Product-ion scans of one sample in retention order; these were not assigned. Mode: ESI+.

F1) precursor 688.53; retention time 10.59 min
strong (>30%): 311.26 184.07
medium (5-30%): 688.16 686.60 685.62 685.44 684.64 547.51 406.26 387.32 360.23 326.27 313.28 312.26 293.28 135.12 121.10 99.74

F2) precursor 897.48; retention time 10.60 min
strong (>30%): 731.44 676.35 675.35 619.29 564.23 563.23 415.18
medium (5-30%): 897.63 894.84 893.84 832.52 769.36 767.58 729.28 664.72 565.27 522.29 402.17

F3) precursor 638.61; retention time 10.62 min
strong (>30%): 638.60 636.44 635.44 543.39 226.95
medium (5-30%): 638.45 623.62 622.61 576.42 529.37 508.37 435.31 339.35 301.29 300.29 256.26 187.47 90.68

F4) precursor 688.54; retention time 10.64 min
strong (>30%): 619.52 312.25 311.26 184.07
medium (5-30%): 686.44 685.60 685.54 685.46 622.54 620.53 547.51 450.31 379.28 378.27 367.75 364.25 325.27 226.95

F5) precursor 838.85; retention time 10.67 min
strong (>30%): 430.91 362.93 294.94 226.95 184.07
medium (5-30%): 783.57 769.58 563.42 498.90 430.71 429.21 364.93 363.93 327.11 221.16 213.16 155.11 73.19

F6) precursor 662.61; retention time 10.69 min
strong (>30%): 662.60
medium (5-30%): 662.69 662.41 660.61 659.62 595.48 305.19 276.28 253.11 243.95 226.95 213.08 173.03 151.12 142.94 135.01 129.84 124.07

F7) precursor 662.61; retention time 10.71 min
strong (>30%): 662.61 660.59 312.12
medium (5-30%): 660.55 659.52 646.70 577.46 381.21 326.89 311.29 299.26 243.12 226.95 185.76 142.94 124.04 118.34 95.28

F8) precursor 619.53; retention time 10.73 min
strong (>30%): 619.52
medium (5-30%): 619.46 619.36 617.51 354.34 337.33 336.32 312.29 311.29 226.95
weak (<5%): 616.59 572.39 470.44 346.65 260.24 222.13 203.74 137.44

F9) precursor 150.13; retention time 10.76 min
strong (>30%): 135.10 134.09 119.06
medium (5-30%): 136.79 136.12 133.96 133.08 121.07 117.06 105.06 77.20 68.92 67.23 51.14

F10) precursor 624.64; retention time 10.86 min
strong (>30%): 624.63 624.31 622.54 621.59 621.54 621.52 605.99 561.26 522.34 369.25 337.33 313.18 311.36 311.30 268.28 226.95 188.16 172.49

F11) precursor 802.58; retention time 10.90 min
strong (>30%): 802.70 802.58 746.48 744.53 743.50 742.54 741.48 733.49 619.52 184.07
medium (5-30%): 798.40 621.50 563.59 279.08 209.11 203.21 135.12 123.11

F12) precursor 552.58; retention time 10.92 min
strong (>30%): 552.57 550.62 311.29 268.30
medium (5-30%): 552.36 522.58 287.31 286.31 269.30 248.00 234.14 216.91 177.97 175.72 158.96 140.16 131.05 61.12

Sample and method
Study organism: Bryozoan and Tunicates
Mass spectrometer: maXis
Study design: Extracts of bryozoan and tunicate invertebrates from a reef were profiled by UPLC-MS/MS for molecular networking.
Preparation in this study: Invertebrate extracts analysed by UPLC-MS/MS on a maXis instrument.
Material: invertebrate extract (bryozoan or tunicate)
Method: UPLC-MS/MS, maXis
Data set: Moorea Reef Invertebrate Interactions UPLC MS/MS
Keywords: SILAC, Yeast
